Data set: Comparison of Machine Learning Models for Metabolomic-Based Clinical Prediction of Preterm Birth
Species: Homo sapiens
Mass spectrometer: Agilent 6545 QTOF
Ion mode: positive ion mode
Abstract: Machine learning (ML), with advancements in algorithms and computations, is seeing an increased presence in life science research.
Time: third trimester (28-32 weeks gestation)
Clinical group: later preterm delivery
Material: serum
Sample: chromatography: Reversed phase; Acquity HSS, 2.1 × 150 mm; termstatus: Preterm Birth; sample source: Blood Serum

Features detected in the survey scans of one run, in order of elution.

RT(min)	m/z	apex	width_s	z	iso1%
2.57	188.068	2.8e3	6	1	16
2.57	306.149	7.5e2	10	-	-
2.57	119.073	6.0e2	7	-	-
2.57	257.098	4.9e2	8	-	-
2.58	107.049	3.5e3	7	-	-
2.58	210.049	1.5e3	7	-	-
2.58	167.067	1.2e3	12	-	-
2.58	105.070	8.8e2	7	-	-
2.58	243.083	3.4e3	7	1	10
2.58	149.059	3.1e3	7	-	-
2.58	282.118	1.3e3	5	-	-
2.58	93.070	1.1e3	7	-	-
2.58	250.038	7.4e2	6	-	-
2.59	91.054	2.0e3	7	-	-
2.59	273.093	5.3e2	9	-	-
2.59	102.046	8.9e2	6	-	-
2.61	189.043	1.3e3	6	-	-
2.61	118.046	6.7e2	5	-	-
2.62	328.138	2.2e3	16	1	17
2.62	87.080	7.3e2	5	-	-
2.63	265.154	4.9e2	4	-	-
2.63	185.078	2.7e3	11	-	-
2.63	92.536	8.0e2	6	-	-
2.63	175.107	5.9e2	9	-	-
2.64	310.127	7.1e2	15	-	-
2.67	159.065	6.9e2	7	-	-
2.67	184.028	5.7e2	6	-	-
2.67	240.101	4.9e2	6	-	-
2.68	203.052	1.2e3	8	-	-
2.68	211.057	8.4e2	12	-	-
2.68	90.028	6.2e2	5	-	-
2.69	173.080	1.8e3	9	-	-
2.71	158.117	3.1e3	5	-	-
2.71	204.123	1.3e3	5	-	-
2.71	116.070	5.4e2	11	-	-
2.72	90.091	1.7e3	8	-	-
2.72	114.091	1.2e3	7	-	-
2.72	285.177	1.1e3	4	-	-
2.72	261.058	6.8e2	5	-	-
2.73	186.956	6.0e2	97	-	-
2.73	125.070	3.0e3	5	-	-
2.75	274.127	5.7e2	9	-	-
2.76	192.062	3.4e3	7	1	10
2.76	215.088	1.5e3	7	-	-
2.77	231.083	1.3e3	10	-	-
2.77	180.101	6.2e2	5	-	-
2.78	187.093	8.2e2	6	-	-
2.78	186.074	5.4e2	5	-	-
2.78	139.075	5.2e2	4	-	-
2.79	125.060	1.0e3	4	-	-
2.79	104.008	6.9e2	113	-	-
2.80	205.044	1.9e3	5	-	-
2.80	120.531	8.6e2	6	-	-
2.80	233.099	6.0e2	33	-	-
2.80	319.099	5.2e2	6	-	-
2.80	146.041	5.0e2	5	-	-
2.80	326.243	4.9e2	5	-	-
2.81	261.120	1.1e3	13	-	-
2.81	195.063	8.8e2	5	-	-
2.82	181.094	9.3e2	14	-	-
2.83	224.126	7.1e2	6	-	-
2.83	240.122	4.7e2	13	-	-
2.84	164.068	1.1e3	5	-	-
2.84	203.146	4.9e2	5	-	-
2.84	185.078	1.7e3	7	-	-
2.84	334.172	9.1e2	5	-	-
2.85	184.040	1.5e3	8	-	-
2.85	185.042	1.3e3	6	-	-
2.85	321.141	1.1e3	6	-	-
2.85	299.159	5.7e2	6	-	-
2.85	216.123	6.2e2	4	-	-
2.86	320.157	1.1e3	4	-	-
2.87	154.048	5.3e2	5	-	-
2.87	194.117	5.3e2	17	-	-
2.87	218.174	6.9e2	3	-	-
2.87	284.111	6.2e2	6	-	-
2.88	182.079	9.0e2	6	-	-
2.89	245.099	2.7e3	6	1	13
2.89	123.091	9.4e2	24	-	-
2.90	171.062	2.2e3	4	-	-
2.90	197.078	2.0e3	5	-	-
2.90	158.003	1.3e3	145	-	-
2.90	201.072	1.3e3	5	-	-
2.90	289.124	6.4e2	5	-	-
2.90	224.090	5.9e2	8	-	-
2.90	228.084	1.2e3	4	-	-
2.90	206.102	6.7e2	3	-	-
2.90	152.107	4.8e2	3	-	-
2.91	167.067	2.0e3	5	-	-
2.91	200.071	8.8e2	4	-	-
2.92	130.065	5.3e2	11	-	-
2.92	211.057	8.4e2	4	-	-
2.92	302.146	5.6e2	6	-	-
2.93	259.075	8.1e2	5	-	-
2.93	203.088	7.1e2	7	-	-
2.94	222.079	1.3e3	4	-	-
2.94	178.123	5.8e2	36	-	-
2.95	255.083	1.2e3	9	-	-
2.95	184.169	9.5e2	5	-	-
2.96	219.054	7.9e2	4	-	-
